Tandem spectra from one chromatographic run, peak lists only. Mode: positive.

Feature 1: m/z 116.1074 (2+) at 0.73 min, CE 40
strong (>30%): 84.9603
medium (5-30%): 102.9705 56.9656
weak (<5%): 62.4562 71.9527 88.9529 70.9426 213.3132 62.0256 83.1143 53.6187

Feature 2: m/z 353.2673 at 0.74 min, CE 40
strong (>30%): 353.2681 300.9695
medium (5-30%): 236.8795 91.0549 312.9015 303.1206

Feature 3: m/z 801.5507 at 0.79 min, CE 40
strong (>30%): 801.5465 219.8312
medium (5-30%): 219.8571 521.3058 81.0704 300.9520 469.9155 276.7055 93.9572 220.8559

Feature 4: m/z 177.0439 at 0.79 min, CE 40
strong (>30%): 130.9790 114.9843 148.9896
medium (5-30%): 70.9585 132.9946 56.9430 158.9739 72.9377 90.9482 145.0280 84.9602 88.9689 55.9352 74.9534 102.9484 105.9351 159.9458 59.0499 116.9635 132.9587 149.0108 114.9484 118.9429 100.9688 149.0596 117.0334 96.9380 131.0014
weak (<5%): 123.9454 135.9453 136.9536 149.9606 144.9946 56.9655 134.9740 84.9379

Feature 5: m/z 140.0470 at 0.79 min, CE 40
strong (>30%): 125.0236 140.0480
medium (5-30%): 130.9829 114.8757

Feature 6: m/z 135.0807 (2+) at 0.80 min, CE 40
strong (>30%): 104.9485 214.9958 58.9434 91.9409 106.9639
medium (5-30%): 92.9486 215.0218 84.9602 138.9539 55.9351 75.9459 72.9378 97.0078 120.9431 57.9356 122.9586 62.3999 90.9482 107.0493 76.9536 114.0537 204.3326 76.5377 68.4242 78.9981 113.6498 59.7701

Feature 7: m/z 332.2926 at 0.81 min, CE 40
strong (>30%): 213.9591 332.2910 213.9852
medium (5-30%): 300.9420 300.9836 106.1029 313.8483 113.8515

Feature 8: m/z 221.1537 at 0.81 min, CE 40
strong (>30%): 58.0658
medium (5-30%): 148.0758 160.0758
weak (<5%): 74.0606 174.9012 218.1514 146.0597 104.1072 192.9111 202.8959

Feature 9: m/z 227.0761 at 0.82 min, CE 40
strong (>30%): 183.9123 201.9228 55.9352
medium (5-30%): 90.9771 144.9975 185.0295 130.9819 219.9328 203.9389 213.9223 167.0705 196.9199 168.9251 169.9329 187.0442 209.9276 185.9274 227.0742 181.9327
weak (<5%): 214.9304 184.9701 158.9643 208.8835 116.9663 186.9359 165.9015 212.9650 80.9453 111.0438 209.0805 69.0707 153.0544 72.9375 55.0550

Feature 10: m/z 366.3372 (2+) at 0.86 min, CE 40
strong (>30%): 213.3811 366.3377 307.2639
medium (5-30%): 300.9730 213.3554 81.0704 95.0856 67.0548 62.4524 507.5392 204.0568 715.4631 84.9603 55.0547 69.0704 351.8311 53.3423

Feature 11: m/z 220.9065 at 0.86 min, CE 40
strong (>30%): 58.0658
medium (5-30%): 160.0758 148.0757 220.9060
weak (<5%): 74.0606 174.9007 146.0602 156.8906 202.8951 104.1073

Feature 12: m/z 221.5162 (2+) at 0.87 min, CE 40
strong (>30%): 58.0659
medium (5-30%): 214.2315 148.0758 160.0758
weak (<5%): 74.0607 59.0692 104.1074 202.8955 146.0604

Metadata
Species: Triticum aestivum
Acquired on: Thermo Q Exactive HF-X Orbitrap
Material: grain
Extract: 80% methanol
Strain: Zhengmai 7698
Method: positive polarity, C18
Run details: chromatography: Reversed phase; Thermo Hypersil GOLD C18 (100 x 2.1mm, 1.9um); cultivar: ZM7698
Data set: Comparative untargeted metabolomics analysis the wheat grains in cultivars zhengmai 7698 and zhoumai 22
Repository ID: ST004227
